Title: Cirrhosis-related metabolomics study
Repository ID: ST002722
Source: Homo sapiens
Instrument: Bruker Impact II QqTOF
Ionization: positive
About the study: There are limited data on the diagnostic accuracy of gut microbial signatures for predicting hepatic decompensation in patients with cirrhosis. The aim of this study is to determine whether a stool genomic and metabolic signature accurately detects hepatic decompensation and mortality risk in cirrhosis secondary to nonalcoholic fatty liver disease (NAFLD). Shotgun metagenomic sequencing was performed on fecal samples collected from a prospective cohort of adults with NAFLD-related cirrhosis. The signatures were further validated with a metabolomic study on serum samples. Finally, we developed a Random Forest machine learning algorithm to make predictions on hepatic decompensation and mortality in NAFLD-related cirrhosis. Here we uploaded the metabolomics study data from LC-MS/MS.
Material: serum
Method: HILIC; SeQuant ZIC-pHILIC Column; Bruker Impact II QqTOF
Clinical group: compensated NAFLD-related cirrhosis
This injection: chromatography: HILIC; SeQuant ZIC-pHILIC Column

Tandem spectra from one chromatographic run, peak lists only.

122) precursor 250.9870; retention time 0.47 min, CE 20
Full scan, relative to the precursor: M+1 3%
mz	250.9879	241.9882	223.9759	196.9661
RA	62	82	100	71

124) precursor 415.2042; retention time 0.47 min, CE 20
mz	119.0862
RA	100

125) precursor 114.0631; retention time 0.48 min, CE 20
mz	114.0660	70.0652
RA	100	83

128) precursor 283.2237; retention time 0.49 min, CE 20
mz	73.0296
RA	100

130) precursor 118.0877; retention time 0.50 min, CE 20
mz	72.0813
RA	100

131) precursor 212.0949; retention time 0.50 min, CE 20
mz	212.0947
RA	100

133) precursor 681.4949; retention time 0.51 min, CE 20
mz	664.4589	663.4578	607.3947
RA	46	100	18

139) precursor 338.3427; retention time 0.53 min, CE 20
mz	338.3449	90.0553
RA	81	100

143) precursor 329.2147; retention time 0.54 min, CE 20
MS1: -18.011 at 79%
mz	205.0841	149.0220	91.0549
RA	34	59	100

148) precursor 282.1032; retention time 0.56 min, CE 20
mz	282.1006	73.0288
RA	100	78

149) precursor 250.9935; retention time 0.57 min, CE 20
mz	241.9866	223.9762	196.9644
RA	88	100	62

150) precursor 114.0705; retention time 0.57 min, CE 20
mz	114.0659
RA	100

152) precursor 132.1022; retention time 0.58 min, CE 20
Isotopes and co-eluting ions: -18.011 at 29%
mz	86.0965
RA	100

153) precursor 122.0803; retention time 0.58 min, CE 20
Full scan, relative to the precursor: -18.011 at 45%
mz	122.0956
RA	100

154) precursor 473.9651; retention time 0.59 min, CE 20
mz	473.9586
RA	100

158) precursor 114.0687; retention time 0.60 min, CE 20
mz	114.0664	70.0657
RA	70	100

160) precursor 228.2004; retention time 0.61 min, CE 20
mz	95.0866
RA	100

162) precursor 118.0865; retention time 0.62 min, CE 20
mz	72.0812
RA	100

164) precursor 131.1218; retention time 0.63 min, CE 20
mz	86.0972
RA	100

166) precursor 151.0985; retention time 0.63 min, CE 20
mz	95.0600
RA	100

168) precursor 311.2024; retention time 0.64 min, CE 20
mz	311.2010	149.0218	91.0544
RA	36	41	100

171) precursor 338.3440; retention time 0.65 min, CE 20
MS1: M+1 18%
mz	338.3416
RA	100

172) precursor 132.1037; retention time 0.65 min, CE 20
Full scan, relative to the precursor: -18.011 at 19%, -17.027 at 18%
mz	86.0965
RA	100

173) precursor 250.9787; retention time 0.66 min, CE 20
mz	241.9875	223.9763	196.9654
RA	87	100	63

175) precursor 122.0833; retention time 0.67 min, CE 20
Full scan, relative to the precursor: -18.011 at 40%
mz	122.0965
RA	100

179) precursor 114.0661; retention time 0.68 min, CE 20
mz	114.0666	70.0658
RA	100	77

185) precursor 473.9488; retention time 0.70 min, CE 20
mz	464.9585
RA	100

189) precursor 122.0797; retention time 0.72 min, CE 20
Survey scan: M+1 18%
mz	122.0970
RA	100

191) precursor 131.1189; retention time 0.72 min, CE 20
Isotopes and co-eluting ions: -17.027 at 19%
mz	86.0967
RA	100

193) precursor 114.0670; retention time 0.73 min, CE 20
mz	114.0672	70.0652
RA	81	100
